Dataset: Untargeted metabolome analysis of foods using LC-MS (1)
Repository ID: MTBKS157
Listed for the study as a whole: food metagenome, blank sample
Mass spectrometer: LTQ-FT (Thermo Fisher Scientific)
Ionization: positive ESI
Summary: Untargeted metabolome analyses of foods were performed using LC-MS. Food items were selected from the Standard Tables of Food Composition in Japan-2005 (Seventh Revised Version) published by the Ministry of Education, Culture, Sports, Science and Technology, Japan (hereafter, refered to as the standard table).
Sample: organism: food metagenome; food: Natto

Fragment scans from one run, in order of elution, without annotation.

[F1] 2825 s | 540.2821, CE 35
+ (<5%): 211.082 / 261.066 / 279.234 / 346.954 / 376.226 / 408.224 / 409.324 / 427.169 / 494.304 / 504.731 | ++ (5-20%): 330.243 / 477.159 / 505.349 | +++ (20-50%): 228.111 / 523.331 | ++++ (>50%): 313.168 / 375.193 / 522.242

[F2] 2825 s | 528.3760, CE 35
+ (<5%): 185.001 / 213.016 / 239.035 / 245.254 / 298.159 / 344.234 / 352.152 / 368.685 / 411.306 / 482.267 | ++ (5-20%): 302.175 / 369.297 | +++ (20-50%): 284.115 / 510.318 | ++++ (>50%): 397.151

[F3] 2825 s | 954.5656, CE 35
+ (<5%): 351.278 / 450.329 / 629.402 / 676.389 / 823.412 / 936.323 | ++ (5-20%): 563.445 | ++++ (>50%): 742.449

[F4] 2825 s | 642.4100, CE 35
+ (<5%): 200.963 / 229.076 / 316.386 / 342.342 / 415.190 / 461.267 / 463.187 / 477.173 / 483.334 / 576.493 / 596.553 / 625.411 | ++ (5-20%): 255.103 / 360.227 | +++ (20-50%): 283.080 / 382.257 / 624.315 | ++++ (>50%): 511.304

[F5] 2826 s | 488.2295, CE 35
+ (<5%): 223.128 / 262.133 / 345.218 / 356.249 / 357.165 / 469.130 / 470.351 / 471.363 | ++++ (>50%): 373.123

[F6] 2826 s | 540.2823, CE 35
+ (<5%): 262.198 / 279.231 / 347.162 / 357.256 / 358.226 / 408.185 / 409.313 / 427.134 / 437.317 / 494.373 | ++ (5-20%): 330.143 / 477.337 / 505.196 | +++ (20-50%): 228.035 / 523.238 | ++++ (>50%): 313.162 / 375.202 / 522.262

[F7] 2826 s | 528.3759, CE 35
+ (<5%): 185.077 / 213.108 / 239.000 / 245.223 / 411.254 / 482.338 | ++ (5-20%): 302.214 / 344.185 / 369.164 | +++ (20-50%): 284.072 / 510.258 | ++++ (>50%): 397.154

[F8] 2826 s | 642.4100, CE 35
+ (<5%): 201.090 / 229.084 / 316.271 / 342.294 / 415.363 / 461.399 / 463.148 / 477.223 / 596.349 / 623.731 / 632.613 | ++ (5-20%): 255.207 / 283.202 / 360.244 / 483.410 | +++ (20-50%): 624.340 | ++++ (>50%): 382.226 / 511.356

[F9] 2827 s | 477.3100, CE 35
+ (<5%): 265.269 / 267.222 / 271.245 / 273.109 / 328.218 / 335.382 / 378.022 / 405.281 / 408.287 / 432.190 / 449.218 / 456.664 | ++ (5-20%): 199.025 / 301.088 / 346.096 / 459.142 | +++ (20-50%): 312.206 | ++++ (>50%): 279.263

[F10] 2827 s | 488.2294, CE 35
+ (<5%): 223.081 / 224.177 / 262.313 / 300.220 / 345.081 / 356.222 / 357.144 / 442.243 / 469.492 / 470.520 | ++++ (>50%): 373.157

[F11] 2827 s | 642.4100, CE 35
+ (<5%): 201.105 / 316.004 / 342.174 / 415.415 / 461.238 / 463.227 / 477.323 / 596.217 / 623.530 | ++ (5-20%): 229.093 / 255.114 / 360.208 / 483.286 / 510.307 | +++ (20-50%): 283.084 / 382.192 / 624.275 | ++++ (>50%): 511.357

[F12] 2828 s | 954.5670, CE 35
+ (<5%): 351.129 / 450.475 / 535.857 / 629.265 / 630.528 / 676.558 / 677.435 / 823.487 / 824.533 / 937.602 | ++ (5-20%): 563.385 / 564.419 | ++++ (>50%): 742.431 / 743.450

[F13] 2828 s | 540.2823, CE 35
+ (<5%): 247.086 / 346.893 / 358.144 / 494.299 | ++ (5-20%): 295.242 / 314.294 / 330.185 / 410.270 / 477.247 / 505.205 / 506.207 / 524.237 | +++ (20-50%): 228.067 / 376.212 | ++++ (>50%): 313.188 / 375.179 / 522.298 / 523.261

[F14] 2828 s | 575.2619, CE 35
+ (<5%): 246.930 / 343.086 / 349.090 / 425.252 / 431.180 / 432.353 / 457.234 / 529.258 / 556.342 | ++ (5-20%): 274.137 / 285.170 / 329.193 / 394.130 / 415.274 / 557.321 | +++ (20-50%): 302.178 / 459.362 | ++++ (>50%): 460.283

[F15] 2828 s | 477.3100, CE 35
+ (<5%): 166.168 / 247.004 / 262.170 / 265.249 / 271.074 / 301.216 / 360.109 / 431.176 / 433.436 / 439.438 / 441.534 / 458.708 | ++ (5-20%): 199.024 / 267.165 / 459.336 | +++ (20-50%): 312.210 / 346.234 | ++++ (>50%): 279.219

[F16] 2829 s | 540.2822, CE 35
+ (<5%): 357.291 / 358.177 / 365.154 / 477.272 / 478.343 | ++ (5-20%): 295.276 / 314.210 / 330.315 / 410.202 / 505.115 / 506.309 / 524.229 | +++ (20-50%): 228.047 / 376.194 | ++++ (>50%): 313.183 / 375.201 / 522.293 / 523.265

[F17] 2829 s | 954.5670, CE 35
+ (<5%): 351.311 / 450.373 / 535.494 / 536.438 / 629.430 / 630.457 / 676.504 / 823.438 / 824.638 / 937.595 | ++ (5-20%): 563.379 / 564.463 | ++++ (>50%): 742.497 / 743.459

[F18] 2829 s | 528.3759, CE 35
+ (<5%): 185.066 / 213.151 / 239.040 / 245.149 / 302.186 / 303.272 / 345.204 / 482.281 | ++ (5-20%): 285.194 / 344.264 / 369.229 / 370.196 / 511.357 | +++ (20-50%): 284.044 / 398.263 / 510.289 | ++++ (>50%): 397.195

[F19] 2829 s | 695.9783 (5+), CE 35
++ (5-20%): 661.830 / 683.852 / 685.596 / 780.021 / 1986.533 | +++ (20-50%): 654.592 / 686.237 / 723.014 / 801.654 / 1899.927 / 1958.053 / 1971.126 / 1975.644 / 1985.676 / 1989.792 | ++++ (>50%): 658.301 / 751.709 / 827.011

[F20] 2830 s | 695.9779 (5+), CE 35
++ (5-20%): 564.345 / 654.601 / 661.839 / 672.506 / 684.083 / 801.783 / 822.399 / 826.499 / 914.449 / 1001.902 / 1975.269 | +++ (20-50%): 686.000 / 723.067 / 780.074 / 1988.729 | ++++ (>50%): 658.269 / 751.766 / 827.162

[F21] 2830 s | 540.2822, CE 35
+ (<5%): 229.180 / 357.322 / 358.237 / 477.319 / 494.294 / 506.239 | ++ (5-20%): 295.178 / 314.296 / 330.202 / 410.228 / 505.158 / 524.219 | +++ (20-50%): 228.045 / 376.194 | ++++ (>50%): 313.205 / 375.189 / 522.294 / 523.265

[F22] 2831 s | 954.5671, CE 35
+ (<5%): 351.282 / 450.426 / 535.437 / 629.443 / 823.629 / 824.625 / 936.595 / 937.545 | ++ (5-20%): 563.410 / 564.500 | ++++ (>50%): 742.481 / 743.464

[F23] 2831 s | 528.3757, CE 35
+ (<5%): 184.997 / 213.112 / 239.032 / 240.108 / 245.190 / 303.243 / 345.246 / 482.443 | ++ (5-20%): 285.163 / 302.213 / 344.228 / 369.146 / 370.239 / 511.353 | +++ (20-50%): 284.095 / 398.168 / 510.273 | ++++ (>50%): 397.148

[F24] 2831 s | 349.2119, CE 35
+ (<5%): 172.177 | ++ (5-20%): 303.214 / 331.253 | ++++ (>50%): 190.074

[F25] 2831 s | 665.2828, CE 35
+++ (20-50%): 320.310 / 355.026 / 387.285 / 399.287 / 481.303 / 549.011 / 551.301 / 561.420 / 562.403 / 605.126 / 611.473 / 613.299 / 615.305 / 652.302 | ++++ (>50%): 533.542 / 552.489 / 646.307 / 647.060

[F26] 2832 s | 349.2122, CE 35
+ (<5%): 172.064 | ++ (5-20%): 303.187 / 331.288 | ++++ (>50%): 190.075

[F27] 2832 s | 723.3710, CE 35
+ (<5%): 227.109 / 279.166 / 374.269 / 427.300 / 445.269 / 487.330 / 564.416 / 574.411 / 606.253 / 608.413 / 704.537 / 713.696 | ++ (5-20%): 607.252 / 705.395 | +++ (20-50%): 592.285 | ++++ (>50%): 505.279

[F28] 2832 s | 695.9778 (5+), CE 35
++ (5-20%): 654.706 / 661.892 / 683.894 / 758.770 / 914.593 / 1002.018 / 1919.322 / 1931.665 | +++ (20-50%): 685.879 / 723.004 / 780.053 / 801.875 / 1958.357 / 1967.347 / 1992.921 | ++++ (>50%): 658.360 / 751.801 / 827.014

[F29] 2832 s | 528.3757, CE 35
+ (<5%): 185.010 / 213.176 / 245.203 / 303.165 / 344.186 / 345.223 / 482.308 / 483.456 | ++ (5-20%): 239.088 / 285.122 / 302.261 / 369.155 / 370.148 | +++ (20-50%): 284.087 / 510.307 / 511.337 | ++++ (>50%): 397.200 / 398.195

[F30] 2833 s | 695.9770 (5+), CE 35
++ (5-20%): 654.675 / 661.880 / 677.318 / 683.628 / 685.493 / 686.201 / 914.511 / 1875.924 / 1906.922 | +++ (20-50%): 723.012 / 779.927 / 801.746 / 1949.478 / 1976.785 / 1978.973 | ++++ (>50%): 658.270 / 751.750 / 826.980

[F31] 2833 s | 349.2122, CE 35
+ (<5%): 172.167 | ++ (5-20%): 303.208 / 331.238 | ++++ (>50%): 190.108

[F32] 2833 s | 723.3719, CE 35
+ (<5%): 227.124 / 279.135 / 374.163 / 427.164 / 445.375 / 487.347 / 564.325 / 574.367 / 576.497 / 606.283 / 608.223 / 704.425 | ++ (5-20%): 607.247 / 705.363 | +++ (20-50%): 592.282 | ++++ (>50%): 505.288

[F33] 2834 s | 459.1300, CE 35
+ (<5%): 227.070 / 228.096 / 231.123 / 232.099 / 245.189 / 246.213 / 281.202 / 282.251 / 326.088 / 341.079 / 440.232 | ++ (5-20%): 327.210 | ++++ (>50%): 255.072

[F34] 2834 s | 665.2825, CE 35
++ (5-20%): 444.271 / 499.317 / 589.599 / 608.277 / 609.575 / 620.294 / 629.417 / 636.076 | +++ (20-50%): 481.442 / 517.154 / 533.202 / 551.462 / 552.600 / 559.477 / 616.056 / 655.973 | ++++ (>50%): 646.447 / 647.395

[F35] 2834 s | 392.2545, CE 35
+ (<5%): 199.185 / 226.830 / 228.144 / 233.227 / 246.027 / 298.228 / 332.965 / 349.027 / 380.974 / 384.822 | ++ (5-20%): 234.164 / 375.232 | +++ (20-50%): 261.022 | ++++ (>50%): 262.122

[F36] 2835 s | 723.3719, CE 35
+ (<5%): 227.075 / 279.194 / 427.259 / 445.313 / 487.378 / 564.424 / 574.418 / 606.265 / 607.371 / 608.347 / 704.406 | ++ (5-20%): 374.278 / 705.472 | +++ (20-50%): 592.294 | ++++ (>50%): 505.320

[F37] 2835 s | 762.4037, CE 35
++ (5-20%): 346.067 / 406.063 / 418.470 / 447.422 / 463.138 / 466.461 / 542.367 / 616.672 / 649.354 / 716.533 / 726.579 / 743.657 | +++ (20-50%): 562.409 / 613.328 / 631.340 / 696.398 / 744.467 | ++++ (>50%): 300.007

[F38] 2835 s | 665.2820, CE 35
++ (5-20%): 235.066 / 344.349 / 354.266 / 362.400 / 364.430 / 437.047 / 457.244 / 463.365 / 490.077 / 602.432 / 619.506 / 621.647 / 639.486 / 646.656 | +++ (20-50%): 287.006 / 551.614 | ++++ (>50%): 647.417 / 655.940

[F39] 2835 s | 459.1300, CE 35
+ (<5%): 213.081 / 214.161 / 227.148 / 228.138 / 231.136 / 232.188 / 281.087 / 282.221 / 341.306 / 412.112 | ++ (5-20%): 245.151 / 246.268 / 326.071 / 440.299 | +++ (20-50%): 327.125 | ++++ (>50%): 255.089

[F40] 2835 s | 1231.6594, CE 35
+ (<5%): 588.275 / 699.340 / 701.385 / 786.203 / 833.468 / 896.333 / 917.323 / 934.705 / 1000.429 / 1009.515 / 1028.387 | ++ (5-20%): 801.383 / 899.281 / 914.420 / 1017.437 | +++ (20-50%): 932.403 / 1027.446 | ++++ (>50%): 1045.434

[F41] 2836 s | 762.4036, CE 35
++ (5-20%): 299.721 / 373.293 / 445.330 / 466.394 / 540.399 / 560.391 / 630.737 / 670.354 | +++ (20-50%): 418.256 / 447.432 / 463.197 / 483.087 / 562.274 / 613.212 / 726.337 | ++++ (>50%): 300.333 / 631.359 / 744.426

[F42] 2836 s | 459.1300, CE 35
+ (<5%): 213.131 / 227.079 / 231.190 / 232.149 / 245.172 / 246.218 / 282.278 / 440.155 | ++ (5-20%): 326.225 / 327.201 | ++++ (>50%): 255.083

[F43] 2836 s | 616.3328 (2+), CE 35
+ (<5%): 774.395 | ++ (5-20%): 300.297 / 484.358 / 485.393 / 501.246 / 563.507 / 607.300 / 668.266 / 703.916 / 704.740 / 833.467 / 1027.629 | +++ (20-50%): 546.291 / 597.445 / 598.314 / 932.463 | ++++ (>50%): 686.383 / 1045.497

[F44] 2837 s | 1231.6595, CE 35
+ (<5%): 701.340 / 702.277 / 770.289 / 786.298 / 812.197 / 815.560 / 917.547 / 1009.591 / 1010.484 / 1213.711 | ++ (5-20%): 588.240 / 801.266 / 899.494 / 914.486 / 1017.568 | +++ (20-50%): 932.521 / 1027.474 | ++++ (>50%): 1045.560

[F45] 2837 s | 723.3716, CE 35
+ (<5%): 227.033 / 374.238 / 427.117 / 445.182 / 487.205 / 564.220 / 574.317 / 575.402 / 706.447 | ++ (5-20%): 593.298 / 705.386 | +++ (20-50%): 506.308 / 592.312 | ++++ (>50%): 505.282

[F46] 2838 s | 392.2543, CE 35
+ (<5%): 199.102 / 279.188 / 374.180 | ++ (5-20%): 227.030 / 233.091 | ++++ (>50%): 261.092

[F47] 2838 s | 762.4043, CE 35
+++ (20-50%): 300.297 / 447.236 / 514.275 / 531.541 / 562.269 / 585.625 / 588.700 / 595.554 / 613.299 / 686.827 / 726.284 / 743.958 / 753.572 | ++++ (>50%): 518.953 / 560.237 / 631.234 / 649.441 / 744.596

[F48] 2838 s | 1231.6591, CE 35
+ (<5%): 588.292 / 701.443 / 702.357 / 786.182 / 788.387 / 833.400 / 896.260 / 899.544 / 917.343 / 999.407 / 1009.593 / 1017.522 / 1028.464 | ++ (5-20%): 801.319 | +++ (20-50%): 914.415 / 932.477 / 1027.480 | ++++ (>50%): 1045.441

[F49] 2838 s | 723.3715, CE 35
+ (<5%): 227.193 / 279.277 / 375.202 / 399.389 / 427.094 / 445.304 / 487.313 / 538.368 / 564.357 / 565.351 / 574.297 / 706.408 | ++ (5-20%): 374.225 / 593.327 / 705.358 | +++ (20-50%): 506.381 / 592.326 | ++++ (>50%): 505.310

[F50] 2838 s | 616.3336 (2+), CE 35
+ (<5%): 187.179 / 485.214 / 549.871 / 599.366 / 685.793 | ++ (5-20%): 300.168 / 484.294 / 501.224 / 563.462 / 598.421 / 606.512 / 668.418 | +++ (20-50%): 597.444 / 704.018 / 932.463 | ++++ (>50%): 546.293 / 686.409 / 1045.468

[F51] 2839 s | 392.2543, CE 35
+ (<5%): 199.072 / 279.112 / 374.180 | ++ (5-20%): 227.032 / 233.154 | ++++ (>50%): 261.048

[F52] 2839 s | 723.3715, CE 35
+ (<5%): 227.027 / 279.177 / 374.239 / 375.175 / 427.128 / 445.191 / 487.336 / 564.314 / 565.416 / 574.320 / 575.367 | ++ (5-20%): 593.283 / 705.354 / 706.437 | +++ (20-50%): 506.353 / 592.332 | ++++ (>50%): 505.281

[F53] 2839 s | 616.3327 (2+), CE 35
++ (5-20%): 300.168 / 474.363 / 483.316 / 510.359 / 550.812 / 572.175 / 607.230 | +++ (20-50%): 466.269 / 484.292 / 501.260 / 563.404 / 932.363 | ++++ (>50%): 546.326 / 597.355 / 598.374 / 686.343 / 704.102 / 1045.636

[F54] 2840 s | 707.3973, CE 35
+ (<5%): 261.195 / 342.210 / 376.260 / 443.262 / 479.270 / 556.321 / 557.312 / 576.365 / 671.302 / 688.575 | ++ (5-20%): 461.311 / 471.221 / 574.305 / 575.326 / 584.379 / 689.396 | +++ (20-50%): 489.188 | ++++ (>50%): 602.315

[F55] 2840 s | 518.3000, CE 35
+ (<5%): 159.013 / 256.149 / 342.189 / 351.312 / 415.248 / 482.280 / 500.955 | ++ (5-20%): 405.224 / 472.295 | +++ (20-50%): 301.127 / 369.133 / 387.181 | ++++ (>50%): 318.177 / 500.225

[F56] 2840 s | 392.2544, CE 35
+ (<5%): 279.125 / 374.121 | ++ (5-20%): 199.131 / 233.116 | +++ (20-50%): 227.015 | ++++ (>50%): 261.003

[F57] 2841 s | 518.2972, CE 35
+ (<5%): 159.035 / 169.800 / 256.115 / 274.118 / 351.384 / 402.327 / 415.253 / 482.332 | ++ (5-20%): 405.247 / 472.189 | +++ (20-50%): 301.270 / 369.151 / 387.108 | ++++ (>50%): 318.249 / 500.307

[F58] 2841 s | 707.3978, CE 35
+ (<5%): 261.132 / 366.240 / 374.031 / 376.191 / 471.126 / 556.278 / 557.327 / 558.379 / 576.234 / 671.347 | ++ (5-20%): 461.358 / 574.358 / 575.327 / 584.254 / 688.264 | +++ (20-50%): 489.264 / 689.366 | ++++ (>50%): 602.364

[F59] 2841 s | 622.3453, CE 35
+ (<5%): 259.001 / 279.253 / 440.278 / 446.333 / 456.544 / 457.321 / 603.625 | ++ (5-20%): 215.082 / 277.138 / 344.132 / 390.128 / 408.280 / 463.152 / 473.184 / 556.237 / 586.380 / 604.377 | ++++ (>50%): 491.175

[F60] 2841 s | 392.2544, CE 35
+ (<5%): 120.837 / 200.003 / 332.298 / 382.764 | ++ (5-20%): 131.163 / 199.109 / 234.208 / 246.055 / 284.238 / 348.144 / 374.946 / 383.848 / 386.800 | +++ (20-50%): 226.930 / 233.125 | ++++ (>50%): 228.153 / 261.079 / 262.064

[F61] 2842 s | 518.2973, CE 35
+ (<5%): 159.075 / 256.210 / 274.167 / 342.361 / 351.249 / 415.318 | ++ (5-20%): 405.308 / 472.237 / 482.313 / 499.758 | +++ (20-50%): 301.293 / 369.143 / 387.203 | ++++ (>50%): 318.193 / 500.374

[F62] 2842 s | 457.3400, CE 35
+ (<5%): 185.031 / 199.055 / 340.218 / 344.262 / 411.370 / 448.929 | ++ (5-20%): 227.120 / 281.026 | +++ (20-50%): 213.079 / 231.087 / 245.225 / 439.247 | ++++ (>50%): 326.084

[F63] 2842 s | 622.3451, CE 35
+ (<5%): 187.198 / 231.086 / 279.218 / 440.314 / 446.306 / 457.195 / 603.468 | ++ (5-20%): 215.095 / 276.997 / 344.268 / 390.125 / 408.170 / 463.312 / 473.190 / 556.430 / 586.380 / 604.367 | ++++ (>50%): 491.204

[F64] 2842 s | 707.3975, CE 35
++ (5-20%): 434.252 / 446.267 / 461.306 / 471.303 / 557.325 / 573.792 / 574.466 / 584.346 / 618.348 / 641.072 / 679.194 / 697.761 | +++ (20-50%): 489.179 / 575.307 / 576.350 / 688.327 / 689.453 | ++++ (>50%): 602.311

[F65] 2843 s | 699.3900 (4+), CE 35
++ (5-20%): 552.337 / 647.451 / 681.552 / 686.118 / 687.183 / 690.520 / 1967.430 / 1982.304 / 1986.574 / 1987.275 / 1989.531 | +++ (20-50%): 736.072 / 812.174 / 841.081 / 1909.558 | ++++ (>50%): 651.904 / 774.445 / 874.826

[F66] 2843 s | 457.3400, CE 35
+ (<5%): 185.117 / 199.177 / 316.012 / 326.694 / 340.273 / 343.254 / 344.148 / 358.379 / 440.133 / 447.840 | ++ (5-20%): 227.082 / 231.111 / 281.196 / 411.244 | +++ (20-50%): 213.091 / 439.251 | ++++ (>50%): 245.197 / 326.085

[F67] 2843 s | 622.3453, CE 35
+ (<5%): 187.076 / 440.411 / 446.307 / 455.323 / 457.227 / 499.872 / 603.467 | ++ (5-20%): 215.131 / 277.182 / 344.237 / 390.142 / 408.229 / 463.214 / 473.210 / 556.435 / 586.442 / 604.446 | ++++ (>50%): 491.222

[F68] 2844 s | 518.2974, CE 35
+ (<5%): 159.115 / 406.292 / 415.242 / 473.323 / 482.378 / 483.359 | ++ (5-20%): 302.208 / 370.244 / 388.187 / 405.141 / 472.232 | +++ (20-50%): 301.198 / 319.176 / 369.142 / 387.096 / 501.359 | ++++ (>50%): 318.211 / 500.242

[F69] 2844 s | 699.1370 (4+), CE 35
++ (5-20%): 656.450 / 679.577 / 683.905 / 685.896 / 686.964 / 690.577 / 1729.083 / 1900.152 / 1974.788 / 1997.141 | +++ (20-50%): 647.446 / 736.074 / 812.063 / 841.144 / 1903.824 | ++++ (>50%): 651.941 / 774.396 / 874.861

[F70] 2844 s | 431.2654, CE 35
+ (<5%): 223.235 / 270.168 / 284.052 / 313.266 / 368.412 / 374.030 / 388.334 / 401.889 | ++ (5-20%): 272.101 / 281.126 / 318.338 / 357.870 / 366.314 / 384.289 / 412.036 / 413.488 / 421.508 | ++++ (>50%): 300.220

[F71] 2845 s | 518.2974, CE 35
+ (<5%): 159.079 / 406.312 / 416.299 / 482.353 / 483.462 | ++ (5-20%): 302.180 / 388.201 / 405.200 / 472.259 / 473.373 | +++ (20-50%): 301.163 / 319.201 / 369.132 / 370.235 / 387.119 | ++++ (>50%): 318.180 / 500.266 / 501.321

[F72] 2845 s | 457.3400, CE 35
++ (5-20%): 227.089 / 231.123 / 265.203 / 325.178 / 344.401 / 349.652 / 383.461 / 385.434 / 391.888 / 411.251 / 429.222 / 440.147 / 447.919 | +++ (20-50%): 213.045 / 272.022 / 439.198 | ++++ (>50%): 245.249 / 326.064

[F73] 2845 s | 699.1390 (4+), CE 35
++ (5-20%): 647.499 / 686.168 / 686.929 / 690.415 / 1856.463 / 1867.972 / 1899.376 / 1926.181 / 1959.762 / 1973.589 | +++ (20-50%): 736.182 / 811.917 / 841.101 / 1907.161 | ++++ (>50%): 651.950 / 774.394 / 874.829 / 1985.524

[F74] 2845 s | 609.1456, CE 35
++ (5-20%): 461.285 / 462.310 / 522.394 / 576.476 / 592.568 | +++ (20-50%): 330.124 / 392.387 / 443.312 / 495.300 / 496.207 / 506.286 / 546.379 / 562.504 / 572.187 / 581.162 / 591.367 | ++++ (>50%): 477.268 / 590.292
